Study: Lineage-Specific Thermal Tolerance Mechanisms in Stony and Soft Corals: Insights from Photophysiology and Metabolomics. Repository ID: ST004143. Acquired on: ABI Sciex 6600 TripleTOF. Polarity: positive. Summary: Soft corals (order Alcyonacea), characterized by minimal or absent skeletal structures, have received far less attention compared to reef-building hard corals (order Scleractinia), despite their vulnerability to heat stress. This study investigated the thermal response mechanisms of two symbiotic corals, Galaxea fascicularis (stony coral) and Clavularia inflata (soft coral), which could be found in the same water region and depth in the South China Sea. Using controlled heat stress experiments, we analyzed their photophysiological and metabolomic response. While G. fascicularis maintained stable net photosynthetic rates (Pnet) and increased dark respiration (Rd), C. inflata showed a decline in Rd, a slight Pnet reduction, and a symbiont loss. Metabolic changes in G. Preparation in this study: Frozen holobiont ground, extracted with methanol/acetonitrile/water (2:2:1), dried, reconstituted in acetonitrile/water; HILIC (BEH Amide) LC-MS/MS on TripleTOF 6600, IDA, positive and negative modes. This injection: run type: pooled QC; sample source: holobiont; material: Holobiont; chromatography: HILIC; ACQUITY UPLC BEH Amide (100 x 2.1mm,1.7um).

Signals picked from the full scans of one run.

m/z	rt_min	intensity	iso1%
862.772	6.18	2.8e6	50
952.708	6.18	2.8e6	-
880.823	6.18	2.7e6	-
964.687	6.18	2.7e6	-
914.903	6.18	2.6e6	-
858.722	6.18	2.6e6	-
838.811	6.18	2.5e6	-
835.755	6.18	2.4e6	-
805.740	6.18	2.3e6	-
938.864	6.18	2.3e6	-
794.749	6.18	2.3e6	-
911.705	6.18	2.2e6	-
838.227	6.18	2.2e6	54
834.762	6.18	2.2e6	-
278.944	6.18	2.1e6	-
659.277	6.18	2.1e6	-
930.726	6.18	2.1e6	-
769.799	6.18	2.0e6	-
748.793	6.18	1.9e6	-
872.893	6.18	1.8e6	-
1034.711	6.18	1.8e6	-
941.721	6.18	1.8e6	-
1005.691	6.18	1.7e6	-
540.830	6.18	1.7e6	-
765.241	6.18	1.7e6	-
847.735	6.18	1.6e6	-
878.719	6.18	1.6e6	83
553.313	6.18	1.5e6	-
906.765	6.18	1.5e6	-
148.993	6.18	1.5e6	-
992.699	6.18	1.5e6	76
1036.692	6.18	1.5e6	-
785.241	6.18	1.4e6	54
896.854	6.18	1.4e6	-
931.705	6.18	1.4e6	-
953.699	6.18	1.4e6	-
663.835	6.18	1.3e6	-
146.019	6.18	1.3e6	-
718.797	6.18	1.2e6	-
466.912	6.18	1.2e6	-
212.972	6.18	1.2e6	-
1070.653	6.18	1.2e6	-
955.188	6.18	1.2e6	-
87.977	6.18	1.1e6	-
825.739	6.18	1.1e6	-
709.784	6.18	1.1e6	-
228.022	6.18	1.1e6	-
572.807	6.20	9.0e6	-
932.703	6.20	4.9e6	-
923.685	6.20	4.7e6	-
899.728	6.20	2.8e6	-
146.108	6.20	2.8e6	-
965.677	6.20	2.5e6	-
793.764	6.20	2.5e6	-
921.713	6.20	2.1e6	-
712.259	6.20	2.0e6	90
910.723	6.20	1.9e6	-
773.758	6.20	1.9e6	-
168.100	6.20	1.8e6	-
742.968	6.20	1.7e6	-
573.309	6.20	1.6e6	-
944.191	6.20	1.4e6	-
984.685	6.20	1.4e6	-
667.293	6.20	1.3e6	-
860.214	6.20	1.3e6	55
802.780	6.20	1.3e6	-
891.209	6.20	1.3e6	-
1047.685	6.20	1.3e6	-
424.865	6.20	1.2e6	-
1082.633	6.21	6.2e6	-
943.688	6.21	4.9e6	-
636.793	6.21	4.2e6	-
344.985	6.21	3.4e6	-
996.667	6.21	2.8e6	-
1017.667	6.21	2.2e6	-
447.850	6.21	2.1e6	-
1135.615	6.21	2.1e6	-
871.205	6.21	2.1e6	115
530.829	6.21	2.0e6	-
689.776	6.21	1.9e6	-
1155.612	6.21	1.9e6	-
109.026	6.21	1.7e6	-
235.921	6.21	1.7e6	-
420.867	6.21	1.5e6	-
276.915	6.21	1.5e6	-
1030.153	6.21	1.2e6	-
635.817	6.21	1.2e6	-
647.784	6.21	1.1e6	-
147.115	6.22	4.6e6	-
314.903	6.22	3.9e6	-
614.812	6.22	1.4e6	-
382.879	6.22	1.4e6	-
754.250	6.22	1.2e6	-
262.982	6.23	3.4e6	-
329.007	6.23	3.2e6	-
302.974	6.24	1.3e6	-
88.048	6.24	1.1e6	-
188.128	6.25	7.5e6	-
107.073	6.25	1.1e6	-
176.128	6.26	1.0e7	10
562.201	6.26	1.1e6	-
274.126	6.27	2.6e6	-
215.052	6.27	2.0e6	-
245.150	6.27	1.2e6	-
665.266	6.28	3.1e6	-
679.281	6.28	2.4e6	-
687.249	6.28	1.5e6	-
99.044	6.30	7.0e6	-
232.168	6.31	7.9e6	-
126.077	6.31	6.8e6	-
80.050	6.31	2.3e6	-
89.023	6.31	1.6e6	-
145.134	6.31	1.3e6	-
71.013	6.31	1.3e6	-
158.081	6.31	1.1e6	-
220.118	6.32	8.3e6	-
114.091	6.32	4.5e6	-
238.129	6.33	1.2e7	9
204.134	6.33	5.6e6	-
112.062	6.33	3.1e6	-
104.107	6.34	1.6e7	7
162.113	6.34	1.3e7	9
101.060	6.34	4.7e6	-
200.128	6.34	1.2e6	-
258.110	6.35	1.6e7	10
83.060	6.35	6.1e6	-
192.135	6.35	3.2e6	-
158.118	6.35	2.7e6	-
236.149	6.35	2.5e6	-
217.154	6.35	1.6e6	-
194.127	6.36	3.7e6	17
239.026	6.36	2.3e6	-
192.138	6.36	1.4e6	-
116.107	6.36	1.1e6	-
104.107	6.37	1.2e7	-
131.034	6.37	9.0e6	-
163.079	6.37	5.6e6	-
280.092	6.37	3.7e6	-
243.098	6.37	1.7e6	-
261.108	6.38	5.3e6	-
130.050	6.38	4.7e6	-
84.045	6.38	3.8e6	-
214.006	6.38	3.2e6	-
286.151	6.38	2.0e6	-
296.009	6.38	1.8e6	-
235.093	6.38	1.1e6	-
148.061	6.39	8.3e6	6
303.119	6.39	5.1e6	-
174.113	6.39	3.5e6	-
148.097	6.39	2.5e6	-
253.999	6.39	1.2e6	-
102.055	6.39	1.1e6	-
347.145	6.41	1.3e7	17
144.102	6.41	5.2e6	-
174.124	6.41	4.1e6	-
175.072	6.41	4.0e6	-
329.058	6.41	1.7e6	-
415.171	6.41	1.5e6	-
303.155	6.41	1.3e6	-
214.144	6.41	1.2e6	-
190.108	6.42	2.6e6	-
248.095	6.42	1.9e6	-
289.139	6.42	1.2e6	-
262.129	6.43	7.2e6	-
282.118	6.43	2.6e6	-
187.072	6.43	2.2e6	-
365.106	6.43	2.1e6	-
198.053	6.43	1.2e6	-
83.061	6.44	6.5e6	-
192.114	6.44	3.7e6	-
171.076	6.44	3.4e6	10
72.081	6.44	1.7e6	-
276.144	6.45	1.0e7	11
184.058	6.45	5.6e6	-
423.138	6.45	1.5e6	-
147.077	6.45	1.3e6	-
160.106	6.45	1.1e6	-
132.077	6.46	1.8e6	-
154.084	6.46	1.1e6	-
161.100	6.47	1.4e7	-
118.086	6.47	1.3e7	-
192.112	6.47	3.1e6	-
91.050	6.47	1.7e6	-
190.144	6.47	1.7e6	-
205.120	6.48	1.6e6	-
193.120	6.49	1.9e6	-
203.052	6.49	1.1e6	-
110.071	6.50	5.1e6	-
160.105	6.52	1.3e6	-
219.109	6.52	1.0e6	-
311.116	6.53	2.8e6	-
189.114	6.53	1.1e6	-
83.061	6.54	8.9e6	-
201.087	6.54	6.5e6	8
126.078	6.55	9.9e6	-
665.267	6.55	4.0e6	31
679.283	6.55	2.9e6	31
540.219	6.55	2.9e6	34
270.156	6.55	2.4e6	-
554.235	6.55	1.5e6	-
549.219	6.55	1.1e6	-
347.145	6.56	4.5e6	15
426.988	6.56	1.1e6	-
383.145	6.57	1.6e6	-
180.979	6.57	1.4e6	-
397.161	6.57	1.2e6	-
384.177	6.57	1.2e6	-
131.129	6.59	2.3e6	-
322.150	6.60	4.2e6	19
187.098	6.60	1.6e6	-
126.078	6.62	1.1e7	-
83.061	6.62	9.0e6	-
261.145	6.62	7.8e6	10
112.062	6.62	6.2e6	-
110.071	6.62	6.0e6	-
123.067	6.62	1.7e6	-
123.092	6.62	1.3e6	-
273.145	6.63	3.5e6	-
247.004	6.63	2.5e6	17
268.139	6.63	2.1e6	-
250.128	6.64	1.2e6	-
218.139	6.65	2.7e6	-
158.093	6.66	4.1e6	-
136.087	6.66	1.8e6	-
247.129	6.66	1.8e6	-
204.123	6.67	1.0e7	10
84.081	6.67	1.3e6	-
177.066	6.67	1.3e6	-
214.109	6.67	1.2e6	-
158.165	6.69	1.8e6	-
137.082	6.69	1.4e6	-
199.098	6.69	1.4e6	-
178.109	6.69	1.3e6	-
201.123	6.69	1.2e6	-
174.078	6.70	1.8e6	-
483.061	6.70	1.3e6	-
411.010	6.70	1.2e6	-
174.103	6.70	1.2e6	-
404.993	6.71	1.1e6	-
160.088	6.73	2.4e6	-
148.087	6.73	2.1e6	-
162.103	6.73	1.8e6	-
200.093	6.73	1.6e6	-
126.078	6.74	1.0e7	-
177.114	6.74	1.2e6	-
164.921	6.78	3.0e6	-
163.098	6.78	2.5e6	-
188.093	6.78	2.0e6	-
215.104	6.78	1.2e6	-
176.093	6.79	2.7e6	-
175.098	6.79	2.0e6	-
82.065	6.80	2.8e6	-
382.837	6.80	2.6e6	-
128.071	6.80	1.7e6	-
502.772	6.80	1.3e6	-
142.939	6.81	4.6e6	-
376.820	6.81	2.6e6	-
218.975	6.81	2.5e6	-
241.129	6.81	2.0e6	-
297.898	6.81	2.0e6	-
404.820	6.81	1.9e6	-
480.792	6.81	1.7e6	-
111.092	6.81	1.6e6	-
496.770	6.81	1.4e6	-
297.185	6.81	1.2e6	-
401.869	6.81	1.2e6	-
281.920	6.81	1.1e6	-
202.997	6.83	2.3e6	-
518.752	6.83	1.6e6	-
426.802	6.83	1.6e6	-
398.801	6.83	1.5e6	-
284.870	6.84	1.0e7	-
172.087	6.84	1.1e6	-
546.752	6.85	2.9e6	-
540.734	6.85	1.9e6	-
808.628	6.85	1.1e6	-
524.771	6.86	3.6e6	-
303.902	6.86	3.3e6	14
502.788	6.86	2.5e6	-
319.880	6.86	2.5e6	-
764.664	6.86	1.8e6	-
786.648	6.86	1.8e6	-
497.832	6.86	1.6e6	-
780.632	6.86	1.3e6	-
360.906	6.86	1.2e6	-
259.937	6.86	1.1e6	-
209.048	6.87	1.0e7	-
347.145	6.87	1.2e6	-
802.615	6.87	1.1e6	-
344.929	6.87	1.1e6	-
453.122	6.88	1.2e6	-
562.717	6.88	1.1e6	-
236.113	6.89	3.9e6	-
325.884	6.89	1.8e6	-
306.852	6.90	2.9e6	-
491.224	6.91	2.6e6	25
328.834	6.93	1.3e6	-
295.129	6.94	5.4e6	15
151.035	6.94	1.5e6	-
264.090	6.95	2.7e6	-
116.046	6.97	1.2e6	-
126.078	6.98	9.5e6	-
439.143	7.05	1.3e7	15
455.117	7.05	1.1e6	-
126.078	7.08	9.0e6	-
182.079	7.09	5.2e6	6
128.954	7.10	1.7e6	-
126.078	7.12	1.0e7	-
344.985	7.14	1.8e6	-
123.055	7.18	1.6e6	-
126.078	7.21	1.0e7	-
679.283	7.21	1.5e6	-
146.081	7.22	1.5e7	-
165.058	7.28	2.4e6	-
414.198	7.31	1.7e6	-
146.081	7.36	1.4e7	-
329.007	7.40	1.7e6	-
112.062	7.44	5.3e6	-
262.982	7.44	2.4e6	-
404.993	7.46	1.5e6	-
126.078	7.49	1.0e7	-
247.096	7.56	1.3e6	26
126.078	7.59	9.6e6	-
247.004	7.61	2.2e6	-
126.078	7.64	9.4e6	-
112.062	7.64	5.3e6	-
126.078	7.71	9.7e6	-
112.062	7.72	5.2e6	-
180.979	7.78	1.3e6	-
140.002	7.79	9.4e6	-
126.078	7.79	9.2e6	-
112.062	7.80	5.0e6	-
126.078	7.83	9.1e6	-
72.081	7.88	1.6e6	-
338.968	7.88	1.2e6	-
665.267	7.98	4.3e6	36
679.283	7.98	2.9e6	34
540.219	7.98	2.4e6	25
383.145	7.98	1.4e6	-
549.220	7.98	1.3e6	-
297.185	7.98	1.2e6	-
126.078	8.01	9.4e6	-
140.002	8.02	1.1e7	5
131.129	8.02	2.2e6	-
322.990	8.02	1.8e6	-
181.029	8.03	4.7e6	10
98.975	8.07	2.6e6	-
140.002	8.15	1.1e7	-
158.013	8.15	2.3e6	-
126.078	8.18	9.6e6	-
146.165	8.18	2.3e6	-
112.062	8.19	5.2e6	-
194.118	8.23	1.2e6	-
126.078	8.29	9.6e6	-
158.165	8.32	1.9e6	-
442.748	8.36	1.3e6	50
203.150	8.52	1.9e6	-
170.092	8.61	1.9e6	-
112.062	8.64	4.6e6	-
371.265	8.64	1.7e6	19
101.035	8.64	1.4e6	-
221.655	8.66	1.1e6	27
189.160	8.74	4.8e6	10
112.062	8.75	5.1e6	-
140.002	8.76	9.8e6	-
126.078	8.76	9.1e6	-
112.062	8.86	5.0e6	-
126.078	8.87	1.0e7	-
373.245	8.92	4.1e6	18
126.078	8.96	9.7e6	-
112.062	9.00	5.3e6	-
112.062	9.05	5.1e6	-
126.078	9.06	9.4e6	-
112.062	9.20	4.8e6	4
198.079	9.20	1.1e6	-
91.050	9.22	2.3e6	-
126.078	9.23	9.4e6	-
112.062	9.26	5.0e6	-
277.110	9.36	7.1e6	15
179.074	9.36	6.1e6	14
99.044	9.36	4.7e6	5
117.055	9.36	2.5e6	-
171.066	9.37	2.7e6	13
139.059	9.38	1.2e6	-
112.062	9.39	5.3e6	-
144.102	9.41	1.7e6	-
140.002	9.49	1.0e7	-
118.086	9.49	8.0e6	6
162.112	9.49	4.2e6	-
321.913	9.49	2.3e6	18
146.118	9.49	1.7e6	-
132.102	9.49	1.6e6	-
174.124	9.49	1.1e6	-
112.062	9.51	5.2e6	-
126.077	9.53	9.9e6	-
126.078	9.58	1.0e7	-
112.062	9.58	5.1e6	-
142.035	9.59	6.2e6	-
167.049	9.63	1.5e6	-
165.051	9.65	9.4e6	-
